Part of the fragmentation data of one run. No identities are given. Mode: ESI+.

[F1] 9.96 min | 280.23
m/z  height (%)
166.1119  100
218.1650  3
220.0248  5
234.1177  10
235.0569  5
236.0400  9
237.1520  5
244.1254  5
248.1241  4
262.0381  61
263.1154  7

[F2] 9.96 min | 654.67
m/z  height (%)
482.1684  4
513.9907  4
534.7930  3
592.2310  14
593.1202  6
595.1088  4
608.7129  3
610.3323  17
611.3071  17
618.0707  14
619.0473  18
622.1494  7
622.7534  5
623.2806  5
636.1505  100
637.1047  54
645.1048  3
645.6711  4

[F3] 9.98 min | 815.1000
m/z  height (%)
459.1528  7
482.3792  7
557.1180  7
594.4575  8
680.2382  9
752.3204  8
760.7407  8
761.2562  8
770.3745  13
771.2917  24
778.2240  11
779.0654  21
783.1614  9
783.9700  11
785.2924  8
792.9084  7
796.2401  76
797.1736  100

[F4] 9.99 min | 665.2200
m/z  height (%)
520.4062  3
585.1087  6
602.4324  5
603.3910  7
611.1974  3
620.0897  4
621.1179  19
628.4221  6
628.9612  7
629.6144  6
630.2512  3
633.2180  6
637.4973  4
646.1275  17
647.1068  100
647.6922  11
648.2732  16
656.0187  4

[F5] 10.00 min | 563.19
m/z  height (%)
500.3161  9
501.2529  9
502.3809  11
503.2111  6
509.2017  6
516.2922  7
518.2220  17
519.0802  14
520.0701  6
526.1263  5
527.2021  15
528.0493  7
531.1467  9
535.2213  5
544.2918  51
545.2179  100
546.1832  29
554.6815  5

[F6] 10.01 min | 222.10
m/z  height (%)
87.8923  18
97.9681  7
102.0075  4
116.0747  13
129.9531  25
143.9932  9
146.9224  4
147.9497  91
161.9326  4
176.0016  5
177.1038  4
178.1385  7
179.0173  3
179.9915  14
193.9834  7
203.0498  11
204.0207  100

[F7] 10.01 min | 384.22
m/z  height (%)
140.0474  5
227.0548  5
230.1521  7
296.1487  4
322.0282  4
323.2592  4
324.0775  5
338.1295  11
339.0674  4
340.2440  11
341.2409  4
348.0985  18
349.0710  9
354.2094  4
356.2353  4
366.0728  100
367.0396  18

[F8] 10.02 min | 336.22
m/z  height (%)
262.0821  5
272.0009  4
274.2314  4
276.1295  10
277.0471  4
290.1518  12
291.1387  7
292.1052  10
293.1628  4
300.2061  9
301.1149  4
308.1096  4
309.1826  3
318.1059  100
319.0929  21

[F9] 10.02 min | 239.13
m/z  height (%)
123.1098  3
133.0104  5
165.0409  4
177.0826  4
179.1105  3
181.1297  4
183.0602  3
193.0511  11
194.9908  7
196.9579  8
203.1075  8
207.1379  14
209.1578  7
211.0184  14
220.9838  100
222.0332  16

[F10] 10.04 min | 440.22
m/z  height (%)
178.1320  7
220.0857  25
248.1431  8
334.2581  10
348.0868  7
378.0634  65
379.1657  21
394.0920  9
396.1636  16
404.1696  15
405.1310  18
408.1336  8
410.1354  35
411.2257  8
421.1889  19
422.0978  100
423.1227  33
430.9214  7

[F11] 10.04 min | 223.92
m/z  height (%)
127.9920  22
129.9934  27
148.0609  24
148.9966  17
150.1013  12
162.9811  11
165.0206  14
177.0146  18
178.0077  15
180.0781  10
180.8872  15
182.0613  18
182.9073  11
187.0742  10
196.1579  15
205.1007  100
206.0029  92
207.0160  15

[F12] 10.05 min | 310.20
m/z  height (%)
236.0695  4
248.2834  8
250.2425  10
264.0973  17
265.0683  6
266.1659  8
274.1053  6
275.0403  5
282.1613  6
292.0701  100
293.1695  9

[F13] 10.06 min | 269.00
m/z  height (%)
94.8622  5
122.9750  10
140.9491  100
180.0558  94
181.1309  15
207.2120  4
209.0797  4
222.1316  5
223.1312  7
225.0961  8
232.1913  5
233.0767  5
241.1425  4
250.1351  22
251.0115  44
251.9462  4

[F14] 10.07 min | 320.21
m/z  height (%)
100.9608  7
156.0255  19
216.0623  100
218.1647  7
220.2033  4
246.1471  5
257.2192  4
258.2243  7
260.0963  33
274.1146  18
276.1414  7
277.2788  6
278.1257  18
284.2597  6
288.1704  5
292.1028  6
302.0715  88
303.0811  12

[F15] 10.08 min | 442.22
m/z  height (%)
176.0320  12
178.1201  11
220.0466  40
221.1510  14
263.1115  8
334.1548  25
335.1577  12
379.2342  37
380.1667  100
381.1669  19
398.2078  15
406.1955  8
411.1917  22
412.2099  51
413.2064  11
423.2158  12
424.1262  58
425.0850  18

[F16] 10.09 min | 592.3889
m/z  height (%)
264.9445  6
353.0896  4
459.0655  7
520.1933  4
529.2245  5
530.0267  9
547.2191  100
548.2133  16
549.2502  7
556.1926  12
557.0128  9
560.0527  8
561.1867  4
565.2047  4
574.1096  85
575.1152  41
582.7418  5
583.3859  3

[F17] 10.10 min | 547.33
m/z  height (%)
176.9901  16
265.1296  12
309.1599  9
353.2672  9
397.2480  7
459.1387  18
485.3132  7
493.1091  8
501.1347  7
502.2738  10
503.1652  25
504.1947  13
511.1493  15
512.1552  6
515.1477  13
519.1786  7
529.2316  100
530.1649  43

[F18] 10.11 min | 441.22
m/z  height (%)
176.0853  13
178.1161  15
220.0790  60
221.0832  14
262.0829  11
263.1353  12
334.2107  41
335.1656  12
378.1335  100
379.2438  49
380.1991  67
396.2825  12
410.1861  54
411.2362  30
412.2198  39
422.2025  23
423.1350  37
424.0928  22

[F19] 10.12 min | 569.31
m/z  height (%)
506.4029  4
507.0993  8
508.2676  10
510.2416  5
519.2038  7
523.2501  9
524.2855  7
525.2759  26
526.1528  10
532.2537  4
533.0326  14
533.7742  6
534.3264  7
537.2548  12
537.8981  5
550.5483  17
551.1418  100
552.1302  45

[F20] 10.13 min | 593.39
m/z  height (%)
495.0843  4
503.2914  6
504.1343  7
533.2219  4
534.2391  5
547.2225  58
548.2079  64
549.2936  19
550.2262  9
557.0488  10
557.7745  4
558.3222  10
561.1646  5
575.1310  100
576.2126  39
577.1990  5
583.7200  6
584.2321  7

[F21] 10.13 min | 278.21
m/z  height (%)
119.0336  6
153.0078  6
173.1108  9
174.1813  7
201.0954  15
215.0491  5
218.1170  9
225.1470  7
232.2317  9
233.0085  6
234.0461  9
235.1438  10
236.1771  23
243.1722  11
249.1394  9
250.2380  9
260.1044  100
261.1295  31

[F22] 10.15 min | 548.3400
m/z  height (%)
353.9870  4
431.1530  4
459.3004  4
460.1413  4
484.1551  3
486.1285  10
487.2592  5
502.1570  7
503.1661  11
504.1644  22
505.1957  7
512.1091  15
513.0602  16
529.1628  5
530.0720  100
531.1149  48
532.1331  5
539.2648  6

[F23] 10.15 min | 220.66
m/z  height (%)
150.0290  5
159.9663  7
160.9190  5
162.1144  4
164.9896  6
174.0446  18
175.0072  6
176.1089  12
177.0229  12
178.0473  20
179.1108  12
188.0808  6
190.0739  8
192.0954  17
193.0085  17
201.9836  100
203.0441  76
204.0396  9

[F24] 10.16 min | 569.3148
m/z  height (%)
490.1602  6
508.1938  16
509.2526  5
510.2727  6
516.3439  5
524.3693  9
525.1018  10
526.1082  23
527.1962  8
534.1328  9
535.0706  21
538.2485  7
538.9410  4
551.2431  18
552.1511  100
553.1138  47
560.7351  5
561.3920  10

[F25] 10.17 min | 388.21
m/z  height (%)
159.1254  16
183.1829  10
190.1361  23
207.1685  8
242.1191  8
258.1081  38
271.1020  50
324.0761  11
326.3386  9
342.2062  19
343.0938  10
344.1588  97
346.3479  14
352.1524  15
356.2106  7
360.1328  15
370.1732  100
371.1132  23

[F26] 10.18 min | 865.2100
m/z  height (%)
608.0152  11
683.8887  9
728.9838  9
752.0928  12
767.1440  10
800.9265  8
803.4714  11
811.1506  8
813.3615  11
818.1037  14
819.2624  18
821.3189  47
828.2930  25
828.9574  9
834.2592  15
846.3463  39
847.1434  100
848.2441  10

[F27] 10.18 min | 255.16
m/z  height (%)
130.0388  4
155.1396  5
173.0135  4
181.1068  5
190.9828  3
194.2202  4
195.1230  8
195.8999  4
209.1172  7
211.0726  8
213.2105  4
219.1640  14
227.1277  9
236.2359  11
237.0976  100
238.0663  8
241.2160  5

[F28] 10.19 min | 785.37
m/z  height (%)
377.3997  5
639.3621  4
654.9690  5
683.4532  3
687.2224  3
691.1654  3
703.2125  5
723.1718  13
731.2523  6
740.2896  7
741.3229  20
749.3466  7
750.1409  4
755.0159  6
757.8732  5
767.2228  100
768.1199  5
775.8582  6

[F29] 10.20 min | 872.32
m/z  height (%)
358.3779  12
662.1541  9
734.1912  9
757.3575  9
765.2289  12
792.4800  15
809.5408  9
810.2399  24
814.6686  23
827.5449  18
828.2473  40
836.3870  24
837.2307  14
844.9363  18
849.3073  22
853.8431  100
854.4515  56
863.5095  20

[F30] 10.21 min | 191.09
m/z  height (%)
109.0254  3
111.0109  9
120.9350  5
131.0260  9
135.0846  8
145.0275  5
146.1318  8
147.0175  16
148.0537  3
148.9564  32
149.9094  100
154.9601  4
158.9197  3
162.1888  3
163.1225  27
173.0540  87
174.1117  20
176.0968  6

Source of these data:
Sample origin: Ircinia campana
Acquired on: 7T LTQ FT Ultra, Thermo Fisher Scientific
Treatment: exhalent seawater
Method: reverse phase LC, positive ESI, FT-ICR
Setting: near-shore hard bottom reef
Material: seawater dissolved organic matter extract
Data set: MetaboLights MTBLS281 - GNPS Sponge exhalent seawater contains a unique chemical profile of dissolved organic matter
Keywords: Coral reef sea water
